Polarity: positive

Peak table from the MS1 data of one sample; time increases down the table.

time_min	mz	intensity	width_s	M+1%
9.00	348.174	2.0e3	3	-
9.01	149.931	7.4e3	47	-
9.01	226.160	2.5e3	6	-
9.02	754.535	1.2e4	18	39
9.02	806.570	4.4e3	6	-
9.02	220.023	5.2e3	94	-
9.02	270.275	2.5e3	9	-
9.03	785.586	3.3e3	18	-
9.03	147.931	6.3e3	58	-
9.04	229.142	6.1e3	5	-
9.04	217.107	6.1e3	3	-
9.04	229.139	6.4e3	7	-
9.04	455.311	2.2e3	7	-
9.06	664.456	2.5e3	2	-
9.06	455.316	2.2e3	5	-
9.08	706.534	4.5e3	20	-
9.08	217.104	6.4e3	4	-
9.08	664.464	2.3e3	21	-
9.08	756.540	2.0e3	12	-
9.13	780.549	1.1e4	37	-
9.15	229.139	6.0e3	5	-
9.15	217.107	6.0e3	6	-
9.17	781.552	4.5e3	37	-
9.17	230.141	1.9e3	3	-
9.17	270.279	3.3e3	5	-
9.17	152.119	1.9e3	8	-
9.18	217.104	6.3e3	4	-
9.20	270.275	3.0e3	4	-
9.26	270.279	2.8e3	2	-
9.27	229.142	6.1e3	14	-
9.28	787.600	3.3e3	32	-
9.35	217.104	6.6e3	9	-
9.36	230.141	2.0e3	8	-
9.40	236.073	3.2e3	5	-
9.40	664.458	2.1e3	3	-
9.49	217.104	6.9e3	6	-
9.49	190.109	2.1e3	4	-
9.49	533.382	2.0e3	2	-
9.50	338.344	7.8e3	2	-
9.50	312.330	7.4e3	2	-
9.50	310.312	4.9e3	2	-
9.50	167.994	4.4e3	1	-
9.50	382.315	1.9e3	2	-
9.51	236.073	3.8e3	8	15
9.51	230.141	2.1e3	5	-
9.52	229.142	7.0e3	13	-
9.52	164.120	2.3e3	3	-
9.56	569.367	3.8e3	4	33
9.60	164.117	2.2e3	4	-
9.62	806.558	2.1e3	4	-
9.62	139.099	2.0e3	4	-
9.63	338.338	2.0e3	5	-
9.64	147.932	3.4e3	34	-
9.70	229.142	6.9e3	5	-
9.70	220.023	4.8e3	8	14
9.71	217.107	8.1e3	4	-
9.71	761.588	4.7e3	21	-
9.77	229.139	6.7e3	4	-
9.82	229.142	7.0e3	8	-
9.86	217.107	7.9e3	2	-
9.90	416.363	3.4e3	4	33
9.91	236.073	4.3e3	18	15
9.93	784.578	2.1e3	26	-
9.93	217.104	8.4e3	5	-
9.96	229.142	6.9e3	3	-
10.00	332.334	1.1e4	1	-
10.00	375.208	7.8e3	3	-
10.00	393.213	7.7e3	2	-
10.00	141.002	5.0e3	1	-
10.00	310.314	5.0e3	2	-
10.00	167.995	4.8e3	2	-
10.00	318.928	2.6e3	1	-
10.00	302.079	2.3e3	2	-
10.00	122.097	2.2e3	49	-
10.00	382.313	1.9e3	1	-
10.01	194.154	8.2e3	64	-
10.01	158.027	2.7e3	39	-
10.01	220.023	5.1e3	47	-
10.01	236.073	4.5e3	6	-
10.02	810.596	8.4e3	25	-
10.02	247.167	2.7e3	5	-
10.04	833.584	2.8e3	22	-
10.07	338.338	2.0e3	3	-
10.08	218.151	3.0e3	55	-
10.08	669.415	2.0e3	47	-
10.08	236.070	4.0e3	2	22
10.09	123.091	1.1e4	144	-
10.10	110.071	5.9e3	173	-
10.10	164.118	2.6e3	33	-
10.10	722.548	1.9e3	3	-
10.12	230.141	2.5e3	24	-
10.14	532.386	7.1e3	42	-
10.14	811.599	3.2e3	19	-
10.16	444.337	3.0e3	2	-
10.16	761.581	3.2e3	2	-
10.16	139.097	2.2e3	38	-
10.17	139.095	2.0e3	3	-
10.18	248.055	3.4e3	60	-
10.18	832.579	5.6e3	23	-
10.19	163.098	2.9e3	25	-
